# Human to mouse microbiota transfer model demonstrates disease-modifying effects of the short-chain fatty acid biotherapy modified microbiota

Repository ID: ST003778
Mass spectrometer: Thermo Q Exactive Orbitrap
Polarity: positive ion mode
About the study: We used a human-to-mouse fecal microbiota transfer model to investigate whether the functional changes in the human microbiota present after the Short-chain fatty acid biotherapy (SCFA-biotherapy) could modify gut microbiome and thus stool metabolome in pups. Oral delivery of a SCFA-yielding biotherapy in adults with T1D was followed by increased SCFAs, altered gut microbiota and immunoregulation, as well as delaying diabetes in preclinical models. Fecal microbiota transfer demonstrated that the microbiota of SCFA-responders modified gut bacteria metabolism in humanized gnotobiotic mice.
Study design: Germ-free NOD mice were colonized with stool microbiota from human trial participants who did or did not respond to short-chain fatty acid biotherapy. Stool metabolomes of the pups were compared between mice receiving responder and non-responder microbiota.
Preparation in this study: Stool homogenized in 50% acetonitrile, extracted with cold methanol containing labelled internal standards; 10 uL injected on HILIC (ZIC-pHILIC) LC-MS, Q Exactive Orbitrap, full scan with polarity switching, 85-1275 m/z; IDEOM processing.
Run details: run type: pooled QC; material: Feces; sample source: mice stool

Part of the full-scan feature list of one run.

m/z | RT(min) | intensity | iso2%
134.0815 | 9.80 | 1.6e6 | -
168.0772 | 9.80 | 1.4e6 | -
196.1084 | 9.80 | 1.2e6 | -
382.1500 | 9.80 | 1.1e6 | -
525.2681 | 9.80 | 1.0e6 | -
356.1488 | 9.80 | 1.0e6 | -
253.1186 | 9.82 | 4.2e6 | -
320.1344 | 9.82 | 2.1e6 | -
338.1452 | 9.82 | 1.7e6 | -
336.1292 | 9.82 | 1.6e6 | -
191.1030 | 9.82 | 1.5e6 | -
378.1187 | 9.82 | 1.4e6 | -
222.0789 | 9.83 | 2.5e6 | -
414.1399 | 9.83 | 1.9e6 | -
410.1583 | 9.83 | 1.4e6 | -
148.0608 | 9.83 | 1.3e6 | -
401.1666 | 9.83 | 1.1e6 | -
415.1743 | 9.83 | 1.0e6 | -
237.1602 | 9.85 | 3.2e6 | -
113.0347 | 9.85 | 2.7e6 | -
118.0653 | 9.85 | 1.6e6 | -
397.1619 | 9.85 | 1.3e6 | -
166.0626 | 9.85 | 1.1e6 | -
183.0770 | 9.86 | 2.1e6 | -
245.0773 | 9.86 | 2.1e6 | -
166.0744 | 9.86 | 1.6e6 | -
149.0601 | 9.86 | 1.5e6 | -
314.1740 | 9.86 | 1.0e6 | -
154.0867 | 9.88 | 4.3e6 | -
332.1710 | 9.88 | 1.5e6 | -
166.1070 | 9.88 | 1.5e6 | -
171.0656 | 9.88 | 1.2e6 | -
344.1476 | 9.88 | 1.0e6 | -
164.0746 | 9.89 | 3.0e6 | -
171.1132 | 9.89 | 2.8e6 | -
309.1074 | 9.89 | 1.1e6 | -
129.1049 | 9.91 | 3.4e6 | -
161.0924 | 9.91 | 1.9e6 | -
305.1711 | 9.92 | 3.1e6 | -
126.0663 | 9.92 | 2.4e6 | -
131.0495 | 9.92 | 1.7e6 | -
354.1663 | 9.92 | 1.5e6 | -
444.1866 | 9.92 | 1.5e6 | -
270.1097 | 9.94 | 3.3e6 | -
371.1456 | 9.94 | 1.7e6 | -
207.0801 | 9.94 | 1.5e6 | -
166.1011 | 9.94 | 1.4e6 | -
542.3431 | 9.94 | 1.2e6 | -
219.1137 | 9.94 | 1.1e6 | -
417.2017 | 9.94 | 1.0e6 | -
407.1828 | 9.94 | 1.0e6 | -
309.1811 | 9.95 | 4.2e6 | -
392.1822 | 9.95 | 3.6e6 | -
276.1082 | 9.95 | 2.4e6 | -
103.0543 | 9.95 | 2.2e6 | -
383.1816 | 9.95 | 1.7e6 | -
148.1124 | 9.95 | 1.6e6 | -
439.1729 | 9.95 | 1.4e6 | -
410.1314 | 9.95 | 1.2e6 | -
312.1100 | 9.97 | 3.8e6 | -
206.0664 | 9.97 | 3.5e6 | -
167.0378 | 9.97 | 3.3e6 | -
426.2244 | 9.97 | 2.8e6 | -
167.0825 | 9.97 | 2.7e6 | -
208.0833 | 9.97 | 2.0e6 | -
166.0676 | 9.97 | 1.2e6 | -
356.1334 | 9.97 | 1.1e6 | -
344.1328 | 9.97 | 1.0e6 | -
175.1233 | 9.99 | 3.2e6 | -
277.1172 | 9.99 | 2.9e6 | -
229.1438 | 9.99 | 1.5e6 | -
150.0765 | 9.99 | 1.0e6 | -
406.1499 | 10.02 | 2.7e6 | -
247.1544 | 10.02 | 1.3e6 | -
318.1185 | 10.02 | 1.2e6 | -
305.1506 | 10.02 | 1.1e6 | -
222.1130 | 10.03 | 1.2e6 | -
241.0708 | 10.03 | 1.1e6 | -
395.1828 | 10.03 | 1.0e6 | -
450.1613 | 10.05 | 4.1e6 | -
190.0982 | 10.05 | 4.0e6 | -
329.1348 | 10.05 | 2.4e6 | -
199.1082 | 10.05 | 2.3e6 | -
381.1659 | 10.05 | 1.8e6 | -
193.0978 | 10.05 | 1.7e6 | -
350.1447 | 10.05 | 1.5e6 | -
211.1336 | 10.05 | 1.3e6 | -
394.1691 | 10.05 | 1.2e6 | -
358.1630 | 10.06 | 2.5e6 | -
239.1395 | 10.06 | 2.1e6 | -
137.0271 | 10.06 | 2.1e6 | -
319.1506 | 10.06 | 1.6e6 | -
198.1242 | 10.06 | 1.3e6 | -
385.1627 | 10.06 | 1.0e6 | -
415.1812 | 10.08 | 1.4e6 | -
238.1553 | 10.08 | 1.2e6 | -
541.3396 | 10.09 | 3.1e6 | -
282.0981 | 10.09 | 1.8e6 | -
172.1085 | 10.09 | 1.7e6 | -
330.1537 | 10.09 | 1.1e6 | -
298.1770 | 10.09 | 1.0e6 | -
304.1655 | 10.11 | 3.8e6 | -
266.1247 | 10.11 | 1.5e6 | -
424.1825 | 10.11 | 1.3e6 | -
478.2298 | 10.11 | 1.2e6 | -
344.1322 | 10.11 | 1.2e6 | -
543.2244 | 10.11 | 1.1e6 | -
224.1143 | 10.12 | 3.9e6 | -
129.0549 | 10.12 | 1.7e6 | -
230.9939 | 10.12 | 1.2e6 | -
353.1347 | 10.12 | 1.0e6 | -
238.0940 | 10.14 | 2.8e6 | -
138.0433 | 10.14 | 1.5e6 | -
268.0817 | 10.14 | 1.5e6 | -
300.1576 | 10.14 | 1.4e6 | -
201.1066 | 10.14 | 1.2e6 | -
145.0499 | 10.14 | 1.0e6 | -
281.1120 | 10.15 | 3.5e6 | -
243.0874 | 10.15 | 3.4e6 | -
195.0881 | 10.15 | 2.9e6 | -
279.1710 | 10.15 | 1.8e6 | -
256.1290 | 10.15 | 1.4e6 | -
160.0608 | 10.15 | 1.3e6 | -
273.1172 | 10.17 | 2.1e6 | -
263.1026 | 10.17 | 1.1e6 | -
337.1392 | 10.18 | 3.3e6 | -
200.1288 | 10.18 | 2.5e6 | -
364.1366 | 10.20 | 4.4e6 | -
114.0664 | 10.20 | 4.2e6 | -
294.1200 | 10.20 | 2.9e6 | -
159.0282 | 10.20 | 2.5e6 | -
216.1342 | 10.20 | 1.1e6 | -
203.1437 | 10.20 | 1.1e6 | -
401.1924 | 10.20 | 1.0e6 | -
307.1320 | 10.21 | 4.5e6 | -
335.1457 | 10.21 | 1.4e6 | -
454.1938 | 10.21 | 1.3e6 | -
113.0478 | 10.21 | 1.3e6 | -
247.0805 | 10.21 | 1.2e6 | -
267.0970 | 10.23 | 1.4e6 | -
219.0976 | 10.23 | 1.3e6 | -
370.1763 | 10.23 | 1.2e6 | -
701.4940 | 10.23 | 1.1e6 | -
431.1788 | 10.24 | 4.0e6 | -
314.1594 | 10.24 | 3.5e6 | -
245.1499 | 10.24 | 3.0e6 | -
430.1810 | 10.24 | 1.5e6 | -
328.1606 | 10.26 | 2.6e6 | -
306.1552 | 10.26 | 2.2e6 | -
250.0804 | 10.26 | 2.0e6 | -
453.2353 | 10.26 | 1.6e6 | -
362.1073 | 10.26 | 1.5e6 | -
233.0662 | 10.26 | 1.1e6 | -
387.1909 | 10.26 | 1.1e6 | -
208.0973 | 10.27 | 3.7e6 | -
222.0879 | 10.27 | 3.2e6 | -
204.0610 | 10.27 | 3.0e6 | -
204.0504 | 10.27 | 2.8e6 | -
192.1238 | 10.27 | 2.7e6 | -
226.1188 | 10.27 | 1.9e6 | -
375.1769 | 10.27 | 1.7e6 | -
407.1831 | 10.27 | 1.6e6 | -
350.1828 | 10.27 | 1.1e6 | -
195.0769 | 10.27 | 1.1e6 | -
396.1293 | 10.27 | 1.0e6 | -
406.1810 | 10.29 | 2.1e6 | -
371.1816 | 10.29 | 1.1e6 | -
453.1598 | 10.30 | 1.5e6 | -
358.1976 | 10.30 | 1.1e6 | -
223.0719 | 10.32 | 5.4e6 | -
274.0926 | 10.32 | 3.9e6 | -
178.0615 | 10.32 | 3.5e6 | -
114.0551 | 10.32 | 2.5e6 | -
291.1558 | 10.32 | 1.7e6 | -
491.2513 | 10.32 | 1.6e6 | -
280.1045 | 10.32 | 1.3e6 | -
318.1672 | 10.33 | 3.3e6 | -
218.0928 | 10.33 | 2.7e6 | -
266.1868 | 10.33 | 2.0e6 | -
206.0453 | 10.33 | 1.5e6 | -
266.1751 | 10.33 | 1.5e6 | -
565.1563 | 10.33 | 1.4e6 | -
204.1681 | 10.33 | 1.3e6 | -
447.2170 | 10.33 | 1.3e6 | -
227.1115 | 10.33 | 1.1e6 | -
352.1867 | 10.33 | 1.1e6 | -
192.0662 | 10.33 | 1.0e6 | -
314.1373 | 10.35 | 1.8e6 | -
196.0046 | 10.35 | 1.6e6 | -
199.0718 | 10.35 | 1.5e6 | -
181.0975 | 10.35 | 1.5e6 | -
389.2026 | 10.35 | 1.2e6 | -
572.1505 | 10.35 | 1.1e6 | -
115.0868 | 10.36 | 4.8e6 | -
209.1290 | 10.36 | 1.6e6 | -
312.1567 | 10.36 | 1.3e6 | -
438.1961 | 10.36 | 1.1e6 | -
212.1041 | 10.38 | 3.3e6 | -
309.1446 | 10.38 | 3.2e6 | -
325.1391 | 10.38 | 2.6e6 | -
304.1203 | 10.38 | 1.6e6 | -
399.0841 | 10.38 | 1.0e6 | -
86.0964 | 10.39 | 4.7e6 | -
305.1166 | 10.39 | 2.0e6 | -
328.1244 | 10.39 | 1.9e6 | -
334.1917 | 10.39 | 1.7e6 | -
223.1082 | 10.39 | 1.7e6 | -
306.1815 | 10.39 | 1.4e6 | -
284.1612 | 10.39 | 1.1e6 | -
323.1435 | 10.39 | 1.0e6 | -
365.1561 | 10.41 | 4.1e6 | -
167.5995 | 10.41 | 2.6e6 | -
218.0488 | 10.41 | 1.8e6 | -
294.0963 | 10.41 | 1.6e6 | -
165.0763 | 10.41 | 1.6e6 | -
173.0925 | 10.41 | 1.2e6 | -
348.1455 | 10.41 | 1.2e6 | -
204.1030 | 10.42 | 4.0e6 | -
157.0613 | 10.42 | 1.4e6 | -
228.0745 | 10.42 | 1.1e6 | -
323.1242 | 10.44 | 3.3e6 | -
398.1443 | 10.44 | 3.1e6 | -
286.1417 | 10.44 | 2.8e6 | -
155.0455 | 10.44 | 2.3e6 | -
317.1716 | 10.44 | 2.1e6 | -
310.1767 | 10.44 | 1.3e6 | -
291.1343 | 10.44 | 1.2e6 | -
175.0794 | 10.44 | 1.0e6 | -
239.1141 | 10.45 | 3.1e6 | -
232.1297 | 10.45 | 2.2e6 | -
326.1824 | 10.45 | 1.7e6 | -
410.2014 | 10.45 | 1.6e6 | -
178.1079 | 10.45 | 1.6e6 | -
350.1429 | 10.45 | 1.5e6 | -
271.1652 | 10.45 | 1.5e6 | -
475.1939 | 10.45 | 1.4e6 | -
303.1379 | 10.45 | 1.1e6 | -
188.1036 | 10.47 | 2.8e6 | -
329.1469 | 10.47 | 1.7e6 | -
344.1465 | 10.47 | 1.6e6 | -
180.0659 | 10.47 | 1.2e6 | -
452.2141 | 10.47 | 1.1e6 | -
138.0188 | 10.47 | 1.1e6 | -
162.1129 | 10.48 | 5.3e6 | -
141.0741 | 10.48 | 2.8e6 | -
221.0927 | 10.48 | 2.1e6 | -
300.1275 | 10.48 | 1.9e6 | -
486.3037 | 10.48 | 1.4e6 | -
243.6560 | 10.50 | 1.8e6 | -
189.1239 | 10.50 | 1.3e6 | -
215.1393 | 10.50 | 1.3e6 | -
375.2040 | 10.50 | 1.3e6 | -
368.1341 | 10.50 | 1.1e6 | -
279.1090 | 10.50 | 1.0e6 | -
341.1700 | 10.51 | 4.3e6 | -
367.1693 | 10.51 | 2.3e6 | -
374.2173 | 10.51 | 1.1e6 | -
260.1609 | 10.53 | 4.7e6 | -
92.1103 | 10.53 | 1.9e6 | -
366.1399 | 10.53 | 1.5e6 | -
424.1817 | 10.53 | 1.3e6 | -
440.2129 | 10.53 | 1.3e6 | -
334.1748 | 10.53 | 1.1e6 | -
398.2045 | 10.55 | 5.8e6 | -
204.0671 | 10.55 | 5.4e6 | -
347.0954 | 10.55 | 3.9e6 | -
322.1402 | 10.55 | 3.1e6 | -
204.0608 | 10.55 | 3.0e6 | -
248.1493 | 10.55 | 2.5e6 | -
165.1027 | 10.55 | 1.9e6 | -
320.1340 | 10.55 | 1.7e6 | -
132.1195 | 10.55 | 1.2e6 | -
323.1612 | 10.55 | 1.1e6 | -
277.1182 | 10.55 | 1.1e6 | -
142.0866 | 10.55 | 1.1e6 | -
236.1032 | 10.56 | 3.0e6 | -
370.2071 | 10.56 | 1.6e6 | -
198.1131 | 10.56 | 1.4e6 | -
196.6005 | 10.56 | 1.3e6 | -
449.2327 | 10.58 | 3.7e6 | -
456.2086 | 10.58 | 2.9e6 | -
203.0558 | 10.58 | 2.4e6 | -
132.0844 | 10.58 | 1.8e6 | -
133.1001 | 10.58 | 1.2e6 | -
385.1607 | 10.58 | 1.2e6 | -
171.0771 | 10.58 | 1.1e6 | -
341.2625 | 10.58 | 1.1e6 | -
251.1031 | 10.59 | 3.8e6 | -
242.0428 | 10.59 | 2.3e6 | -
124.0589 | 10.59 | 2.1e6 | -
138.0549 | 10.59 | 1.2e6 | -
295.1284 | 10.61 | 4.0e6 | -
370.1614 | 10.61 | 2.7e6 | -
291.1304 | 10.61 | 1.3e6 | -
323.1434 | 10.61 | 1.1e6 | -
204.0494 | 10.62 | 3.1e6 | -
221.1135 | 10.62 | 2.4e6 | -
359.1572 | 10.62 | 2.2e6 | -
325.1763 | 10.62 | 2.1e6 | -
169.0694 | 10.62 | 1.7e6 | -
142.0637 | 10.62 | 1.3e6 | -
220.0828 | 10.62 | 1.3e6 | -
345.2500 | 10.62 | 1.1e6 | -
268.1179 | 10.64 | 5.0e6 | -
156.0770 | 10.64 | 3.6e6 | -
343.1442 | 10.64 | 2.1e6 | -
437.2402 | 10.64 | 2.1e6 | -
142.0502 | 10.64 | 2.0e6 | -
420.1608 | 10.64 | 1.4e6 | -
233.1011 | 10.64 | 1.4e6 | -
416.1561 | 10.64 | 1.2e6 | -
454.1941 | 10.64 | 1.1e6 | -
213.0775 | 10.65 | 4.8e6 | -
146.0815 | 10.65 | 4.6e6 | -
250.1291 | 10.65 | 3.6e6 | -
344.1653 | 10.65 | 2.8e6 | -
348.1772 | 10.65 | 2.4e6 | -
231.0976 | 10.65 | 2.3e6 | -
372.0750 | 10.65 | 1.4e6 | -
556.1668 | 10.65 | 1.3e6 | -
483.2486 | 10.65 | 1.2e6 | -
250.1432 | 10.65 | 1.2e6 | -
450.2341 | 10.65 | 1.2e6 | -
243.1345 | 10.67 | 2.2e6 | -
364.1721 | 10.67 | 2.0e6 | -
141.0548 | 10.67 | 1.7e6 | -
194.1182 | 10.67 | 1.5e6 | -
172.0609 | 10.67 | 1.4e6 | -
170.0929 | 10.67 | 1.3e6 | -
227.1395 | 10.68 | 5.6e6 | -
197.0927 | 10.68 | 2.5e6 | -
206.0664 | 10.68 | 2.4e6 | -
392.1555 | 10.68 | 1.9e6 | -
310.1283 | 10.68 | 1.5e6 | -
306.1553 | 10.68 | 1.5e6 | -
280.0928 | 10.68 | 1.3e6 | -
396.1799 | 10.68 | 1.3e6 | -
185.0641 | 10.68 | 1.2e6 | -
267.1597 | 10.68 | 1.2e6 | -
207.0661 | 10.68 | 1.1e6 | -
240.0870 | 10.70 | 4.4e6 | -
367.1494 | 10.70 | 3.3e6 | -
175.1083 | 10.70 | 2.9e6 | -
355.2232 | 10.70 | 2.5e6 | -
246.1452 | 10.70 | 2.4e6 | -
352.1868 | 10.70 | 1.2e6 | -
341.1478 | 10.70 | 1.1e6 | -
186.1130 | 10.71 | 3.6e6 | -
333.1336 | 10.71 | 1.9e6 | -
211.1181 | 10.71 | 1.7e6 | -
356.1468 | 10.71 | 1.7e6 | -
152.0710 | 10.71 | 1.5e6 | -
303.1807 | 10.71 | 1.5e6 | -
209.0922 | 10.71 | 1.3e6 | -
208.1178 | 10.73 | 5.0e6 | -
164.0921 | 10.73 | 4.9e6 | -
308.1347 | 10.73 | 4.6e6 | -
433.1236 | 10.73 | 1.8e6 | -
266.1136 | 10.73 | 1.4e6 | -
203.1433 | 10.73 | 1.3e6 | -
354.1666 | 10.73 | 1.2e6 | -
217.1080 | 10.73 | 1.2e6 | -
330.1681 | 10.73 | 1.2e6 | -
217.0983 | 10.74 | 5.3e6 | -
378.1768 | 10.74 | 4.7e6 | -
220.1084 | 10.74 | 2.6e6 | -
368.1344 | 10.74 | 2.2e6 | -
194.1032 | 10.74 | 2.2e6 | -
401.1667 | 10.74 | 1.6e6 | -
192.0662 | 10.74 | 1.2e6 | -
329.1342 | 10.76 | 2.9e6 | -
318.1673 | 10.76 | 1.5e6 | -
233.1133 | 10.76 | 1.5e6 | -
275.1250 | 10.76 | 1.3e6 | -
701.4941 | 10.76 | 1.1e6 | -
250.0936 | 10.76 | 1.0e6 | -
254.1384 | 10.77 | 4.0e6 | -
300.1202 | 10.77 | 3.5e6 | -
196.0722 | 10.77 | 2.4e6 | -
234.0877 | 10.77 | 2.3e6 | -
380.1340 | 10.77 | 1.3e6 | -
332.1829 | 10.77 | 1.1e6 | -
206.1392 | 10.77 | 1.1e6 | -
165.0762 | 10.79 | 1.7e6 | -
382.1624 | 10.79 | 1.5e6 | -
148.0395 | 10.79 | 1.5e6 | -
193.1423 | 10.79 | 1.3e6 | -
452.1775 | 10.79 | 1.2e6 | -
291.0853 | 10.79 | 1.1e6 | -
208.0816 | 10.80 | 5.4e6 | -
208.0880 | 10.80 | 3.3e6 | -
368.1475 | 10.80 | 2.6e6 | -
271.0815 | 10.80 | 2.1e6 | -
134.0602 | 10.80 | 2.1e6 | -
188.1287 | 10.80 | 1.7e6 | -
225.0874 | 10.80 | 1.7e6 | -
232.0819 | 10.80 | 1.6e6 | -
310.1508 | 10.80 | 1.1e6 | -
379.2958 | 10.80 | 1.0e6 | -
167.0820 | 10.82 | 4.7e6 | -
